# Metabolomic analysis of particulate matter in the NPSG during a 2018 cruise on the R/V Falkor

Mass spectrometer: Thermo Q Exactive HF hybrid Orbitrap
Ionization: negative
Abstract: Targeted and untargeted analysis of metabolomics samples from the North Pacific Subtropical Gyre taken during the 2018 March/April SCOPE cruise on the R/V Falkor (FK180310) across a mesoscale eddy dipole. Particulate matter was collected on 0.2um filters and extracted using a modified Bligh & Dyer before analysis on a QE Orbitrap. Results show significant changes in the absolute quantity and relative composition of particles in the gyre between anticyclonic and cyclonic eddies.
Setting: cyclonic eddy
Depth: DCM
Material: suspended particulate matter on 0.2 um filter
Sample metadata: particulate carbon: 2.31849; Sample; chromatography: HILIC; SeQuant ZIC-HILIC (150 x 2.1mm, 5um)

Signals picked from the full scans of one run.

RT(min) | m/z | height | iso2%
21.28 | 272.901 | 1.6e5 | -
21.29 | 724.773 | 6.3e5 | -
21.29 | 705.798 | 6.3e5 | -
21.29 | 661.453 | 4.4e5 | -
21.29 | 101.988 | 4.4e5 | -
21.29 | 708.269 | 3.7e5 | -
21.29 | 789.780 | 3.6e5 | -
21.29 | 622.319 | 3.5e5 | -
21.29 | 402.373 | 3.3e5 | -
21.29 | 790.075 | 2.3e5 | -
21.29 | 651.782 | 2.3e5 | -
21.29 | 293.920 | 2.1e5 | -
21.29 | 732.762 | 2.0e5 | -
21.29 | 328.898 | 2.0e5 | -
21.30 | 686.779 | 6.5e5 | -
21.30 | 646.791 | 5.4e5 | -
21.30 | 630.834 | 3.9e5 | -
21.30 | 302.891 | 3.0e5 | -
21.30 | 284.408 | 2.5e5 | -
21.32 | 694.807 | 6.4e5 | -
21.32 | 203.986 | 4.2e5 | -
21.32 | 724.086 | 3.1e5 | -
21.32 | 369.386 | 2.4e5 | -
21.32 | 340.909 | 2.0e5 | -
21.32 | 219.175 | 1.8e5 | -
21.33 | 61.002 | 6.3e5 | -
21.33 | 277.925 | 5.9e5 | -
21.33 | 609.789 | 5.3e5 | -
21.33 | 599.833 | 4.4e5 | -
21.33 | 758.785 | 3.8e5 | -
21.33 | 760.088 | 3.5e5 | -
21.33 | 805.738 | 3.2e5 | -
21.33 | 486.855 | 3.1e5 | -
21.33 | 704.106 | 3.0e5 | -
21.33 | 674.267 | 2.6e5 | -
21.35 | 500.824 | 4.8e5 | -
21.35 | 112.984 | 3.9e5 | -
21.35 | 593.809 | 3.7e5 | -
21.35 | 789.739 | 3.5e5 | -
21.35 | 315.902 | 3.2e5 | -
21.35 | 682.125 | 3.2e5 | -
21.35 | 138.066 | 2.6e5 | -
21.35 | 297.923 | 2.4e5 | -
21.35 | 189.078 | 2.2e5 | -
21.35 | 821.720 | 2.2e5 | -
21.35 | 392.855 | 2.2e5 | -
21.35 | 81.990 | 2.1e5 | -
21.36 | 732.429 | 3.5e5 | -
21.36 | 168.961 | 2.8e5 | -
21.36 | 227.948 | 1.8e5 | -
21.36 | 629.802 | 1.6e5 | -
21.38 | 60.967 | 5.7e5 | -
21.38 | 310.935 | 4.7e5 | -
21.38 | 845.225 | 4.6e5 | -
21.38 | 676.111 | 4.2e5 | -
21.38 | 800.771 | 3.9e5 | -
21.38 | 139.993 | 3.5e5 | -
21.38 | 246.904 | 2.0e5 | -
21.39 | 864.717 | 6.2e5 | -
21.39 | 485.854 | 5.1e5 | -
21.39 | 416.899 | 4.7e5 | -
21.39 | 546.850 | 4.6e5 | -
21.39 | 376.907 | 4.1e5 | -
21.39 | 420.878 | 3.7e5 | -
21.39 | 833.729 | 3.1e5 | -
21.39 | 482.872 | 3.0e5 | -
21.39 | 356.874 | 2.9e5 | -
21.39 | 739.427 | 2.8e5 | -
21.39 | 257.930 | 2.7e5 | -
21.39 | 524.869 | 2.5e5 | -
21.39 | 356.375 | 2.4e5 | -
21.39 | 418.841 | 2.4e5 | -
21.39 | 349.390 | 2.2e5 | -
21.39 | 688.136 | 1.9e5 | -
21.41 | 124.982 | 5.3e5 | -
21.41 | 376.869 | 2.7e5 | -
21.42 | 454.853 | 4.7e5 | -
21.42 | 832.713 | 4.7e5 | -
21.42 | 246.942 | 3.3e5 | -
21.42 | 363.895 | 2.3e5 | -
21.44 | 655.289 | 6.7e5 | -
21.44 | 792.243 | 6.4e5 | -
21.44 | 739.761 | 6.3e5 | -
21.44 | 270.943 | 4.9e5 | -
21.44 | 767.749 | 4.5e5 | -
21.44 | 720.769 | 4.0e5 | -
21.44 | 886.724 | 3.6e5 | -
21.44 | 750.264 | 3.5e5 | -
21.44 | 808.061 | 2.9e5 | -
21.44 | 293.920 | 2.9e5 | -
21.44 | 747.749 | 2.6e5 | -
21.44 | 273.925 | 2.4e5 | -
21.44 | 641.780 | 2.1e5 | -
21.44 | 752.079 | 1.9e5 | -
21.45 | 245.958 | 6.3e5 | -
21.45 | 747.789 | 5.1e5 | -
21.45 | 727.781 | 4.0e5 | -
21.45 | 527.330 | 3.6e5 | -
21.45 | 73.028 | 2.4e5 | -
21.45 | 803.744 | 2.1e5 | -
